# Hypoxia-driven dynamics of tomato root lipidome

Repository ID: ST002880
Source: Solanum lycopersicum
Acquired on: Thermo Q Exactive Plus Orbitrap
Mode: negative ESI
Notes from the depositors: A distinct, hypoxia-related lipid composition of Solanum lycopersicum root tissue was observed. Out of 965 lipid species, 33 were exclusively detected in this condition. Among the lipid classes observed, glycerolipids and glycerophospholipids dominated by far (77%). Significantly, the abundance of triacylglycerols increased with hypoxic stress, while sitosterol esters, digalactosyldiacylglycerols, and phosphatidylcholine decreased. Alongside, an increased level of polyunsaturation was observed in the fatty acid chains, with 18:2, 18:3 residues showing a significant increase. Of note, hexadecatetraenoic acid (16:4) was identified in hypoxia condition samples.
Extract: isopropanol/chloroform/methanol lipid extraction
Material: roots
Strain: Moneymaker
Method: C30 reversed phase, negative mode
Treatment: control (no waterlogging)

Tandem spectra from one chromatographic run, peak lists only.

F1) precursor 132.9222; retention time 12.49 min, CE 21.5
100.932  5
115.919  100
116.920  5
132.922  18

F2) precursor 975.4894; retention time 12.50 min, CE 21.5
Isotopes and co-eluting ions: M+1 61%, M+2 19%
90.932  12
91.930  10
146.922  39
147.920  26
148.938  8
149.936  100
163.033  9
192.928  24
193.926  84
218.983  7
730.295  4

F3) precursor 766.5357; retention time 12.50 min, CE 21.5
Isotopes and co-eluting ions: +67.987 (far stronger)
279.233  100
504.309  6
766.539  23

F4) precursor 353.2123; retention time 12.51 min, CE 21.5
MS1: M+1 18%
86.120  3
89.115  3
121.836  3
239.786  3
353.212  100

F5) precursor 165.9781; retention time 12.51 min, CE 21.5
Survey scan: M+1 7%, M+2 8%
57.974  1
134.006  1
165.978  100

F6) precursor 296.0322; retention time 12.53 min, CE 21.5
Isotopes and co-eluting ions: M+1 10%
127.909  2
193.981  2
296.032  100

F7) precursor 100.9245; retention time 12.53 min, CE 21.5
76.924  3
100.925  100

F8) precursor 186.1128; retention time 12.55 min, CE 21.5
52.978  5
125.096  58
142.897  12
158.892  24
169.084  4
186.113  100

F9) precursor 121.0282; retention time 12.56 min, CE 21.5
57.190  4
57.542  4
70.503  35
89.279  4
114.522  5
121.028  100

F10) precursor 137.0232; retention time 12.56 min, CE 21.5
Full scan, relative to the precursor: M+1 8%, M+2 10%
78.894  8
93.033  100
130.032  9
137.023  80

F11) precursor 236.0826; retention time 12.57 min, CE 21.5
53.977  13
91.930  25
92.998  13
103.919  18
174.009  35
176.025  100
178.040  88
219.256  25
219.274  15
236.084  25

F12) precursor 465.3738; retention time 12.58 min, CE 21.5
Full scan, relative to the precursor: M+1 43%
96.027  1
163.032  2
250.997  1
413.438  1
465.374  100

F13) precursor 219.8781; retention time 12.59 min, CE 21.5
69.034  17
69.038  100
143.898  13
158.885  15
159.894  34
160.892  8
187.888  38
188.887  5

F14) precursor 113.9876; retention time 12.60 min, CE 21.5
52.936  6
68.994  100
69.998  97
97.930  16
113.988  24

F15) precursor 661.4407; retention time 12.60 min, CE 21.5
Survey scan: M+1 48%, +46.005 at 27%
163.033  100
661.438  2

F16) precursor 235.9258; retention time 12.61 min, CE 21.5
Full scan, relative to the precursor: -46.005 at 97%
91.930  18
103.919  32
174.009  19
176.025  89
178.040  100

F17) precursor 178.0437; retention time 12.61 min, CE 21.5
56.957  7
59.023  8
61.987  9
162.025  61
178.043  100

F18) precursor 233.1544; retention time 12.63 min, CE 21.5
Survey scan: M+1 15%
70.878  2
125.109  1
181.922  1
217.853  1
219.966  1
233.154  100

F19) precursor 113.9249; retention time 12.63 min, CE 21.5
68.994  41
69.998  41
97.930  10
113.925  100

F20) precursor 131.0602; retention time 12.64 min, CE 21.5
69.020  39
69.024  20
85.064  3
87.044  11
87.879  3
113.925  28
116.939  2
131.060  100

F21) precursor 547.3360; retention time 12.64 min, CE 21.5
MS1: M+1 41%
101.858  3
117.132  3
281.075  100
394.922  3
547.338  23

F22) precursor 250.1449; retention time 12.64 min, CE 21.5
62.889  3
103.919  3
233.784  3
250.145  100

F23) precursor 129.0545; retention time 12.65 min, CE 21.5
53.941  32
85.028  100
99.924  37
129.055  38

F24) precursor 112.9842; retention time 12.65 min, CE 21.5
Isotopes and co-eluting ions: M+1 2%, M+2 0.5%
68.994  100
112.984  10

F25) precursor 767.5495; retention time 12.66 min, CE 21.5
279.233  100
280.236  69
487.302  2
504.308  3
505.314  6
767.543  41

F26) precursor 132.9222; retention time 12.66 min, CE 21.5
100.932  6
115.919  100
116.920  5
132.922  19

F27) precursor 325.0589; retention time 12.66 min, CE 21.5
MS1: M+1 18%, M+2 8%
71.046  1
161.018  1
162.025  30
163.033  14
325.059  100

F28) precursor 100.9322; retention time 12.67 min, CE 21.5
54.039  1
56.069  1
58.077  1
97.970  1
100.932  100

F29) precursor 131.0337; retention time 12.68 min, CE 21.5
70.890  42
70.894  18
74.985  9
85.065  21
87.044  61
99.925  15
101.916  9
113.925  100
122.910  12
131.034  22

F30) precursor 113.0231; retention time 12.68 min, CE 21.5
68.994  100

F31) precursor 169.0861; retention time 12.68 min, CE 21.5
70.083  11
125.060  14
125.096  100
169.086  44

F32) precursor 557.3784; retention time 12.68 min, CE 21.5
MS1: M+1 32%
61.932  5
72.048  3
162.025  7
163.032  60
245.075  26
265.087  4
280.869  4
515.370  6
529.383  10
539.366  17
557.379  100

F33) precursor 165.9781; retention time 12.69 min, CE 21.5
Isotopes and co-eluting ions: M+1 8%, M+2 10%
57.974  1
134.006  1
165.978  100

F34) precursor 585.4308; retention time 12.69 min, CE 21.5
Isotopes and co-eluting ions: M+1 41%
65.050  5
70.945  6
159.083  1
163.032  4
167.005  1
181.072  1
261.224  3
322.134  2
445.006  2
499.756  1
585.430  100

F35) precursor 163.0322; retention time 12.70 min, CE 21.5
118.088  4
118.991  10
119.049  12
163.032  100

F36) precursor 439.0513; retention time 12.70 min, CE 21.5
64.936  9
112.984  88
325.058  100
333.071  9
355.713  11
397.340  9

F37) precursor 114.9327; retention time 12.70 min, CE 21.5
68.994  19
71.049  4
97.930  13
99.924  73
114.933  100

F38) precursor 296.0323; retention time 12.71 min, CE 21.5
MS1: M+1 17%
172.985  3
296.032  100

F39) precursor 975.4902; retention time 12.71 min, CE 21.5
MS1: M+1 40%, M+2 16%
90.932  11
91.930  12
122.872  4
146.922  35
147.920  29
148.938  6
149.936  100
163.032  16
192.928  23
193.926  75
215.122  4
219.140  6
251.794  4
486.761  5
557.487  4

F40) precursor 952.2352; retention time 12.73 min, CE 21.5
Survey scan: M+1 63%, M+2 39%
71.103  7
74.989  4
91.021  92
92.020  5
93.000  2
149.008  6
163.032  6
165.040  100
166.040  17
193.925  2
223.028  40
224.029  8
239.059  31
240.060  10
297.047  8
298.048  6
313.079  5
335.401  2
513.487  2
773.793  3
